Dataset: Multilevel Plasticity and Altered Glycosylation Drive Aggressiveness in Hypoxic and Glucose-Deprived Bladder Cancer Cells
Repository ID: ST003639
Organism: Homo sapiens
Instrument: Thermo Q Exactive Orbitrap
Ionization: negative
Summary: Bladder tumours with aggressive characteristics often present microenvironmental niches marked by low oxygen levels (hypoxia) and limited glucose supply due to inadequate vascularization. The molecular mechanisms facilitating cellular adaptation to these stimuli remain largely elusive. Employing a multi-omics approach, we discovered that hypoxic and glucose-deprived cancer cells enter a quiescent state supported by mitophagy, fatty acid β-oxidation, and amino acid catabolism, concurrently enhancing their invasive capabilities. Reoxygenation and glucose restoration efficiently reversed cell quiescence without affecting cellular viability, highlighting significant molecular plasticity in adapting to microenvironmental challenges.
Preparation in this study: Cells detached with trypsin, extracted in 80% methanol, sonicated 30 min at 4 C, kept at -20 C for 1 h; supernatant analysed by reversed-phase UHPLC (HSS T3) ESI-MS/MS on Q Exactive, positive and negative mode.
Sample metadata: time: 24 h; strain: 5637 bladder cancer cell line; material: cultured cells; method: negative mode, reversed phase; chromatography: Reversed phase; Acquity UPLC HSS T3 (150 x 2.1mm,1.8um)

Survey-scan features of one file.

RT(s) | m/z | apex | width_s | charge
57 | 221.9031 | 1.1e5 | 36 | -
57 | 154.9152 | 1.0e5 | 12 | -
57 | 370.6981 | 9.0e4 | 6 | -
58 | 87.0077 | 3.0e5 | 16 | -
58 | 314.8967 | 2.5e5 | 6 | -
58 | 228.8427 | 2.1e5 | 10 | -
58 | 296.8602 | 1.5e5 | 8 | -
58 | 200.9209 | 1.4e5 | 12 | -
58 | 185.8684 | 1.4e5 | 12 | -
58 | 296.7666 | 1.4e5 | 9 | -
58 | 290.9686 | 1.4e5 | 14 | -
58 | 372.6950 | 1.4e5 | 6 | -
58 | 404.8026 | 1.2e5 | 6 | -
58 | 330.8617 | 1.2e5 | 5 | -
58 | 116.0708 | 1.1e5 | 8 | -
58 | 204.9069 | 1.0e5 | 9 | -
58 | 283.8360 | 9.7e4 | 14 | -
58 | 304.7715 | 9.2e4 | 6 | -
58 | 354.7256 | 8.1e4 | 5 | -
58 | 117.0548 | 7.9e4 | 6 | -
59 | 156.9153 | 3.9e5 | 12 | -
59 | 170.9458 | 3.8e5 | 24 | -
59 | 181.9470 | 3.6e5 | 14 | -
59 | 274.8786 | 3.6e5 | 8 | -
59 | 306.8158 | 3.1e5 | 8 | -
59 | 336.8787 | 2.9e5 | 8 | -
59 | 268.8615 | 2.6e5 | 9 | -
59 | 215.8862 | 2.3e5 | 9 | -
59 | 244.8152 | 2.2e5 | 10 | -
59 | 290.8434 | 2.2e5 | 6 | -
59 | 206.8606 | 1.9e5 | 22 | -
59 | 254.8726 | 1.7e5 | 5 | -
59 | 208.8578 | 1.6e5 | 10 | -
59 | 230.8400 | 1.6e5 | 10 | -
59 | 218.9314 | 1.5e5 | 15 | -
59 | 192.8717 | 1.5e5 | 8 | -
59 | 222.8332 | 1.3e5 | 5 | -
59 | 212.8777 | 1.3e5 | 6 | -
59 | 221.8522 | 1.1e5 | 12 | -
59 | 223.8491 | 1.1e5 | 14 | -
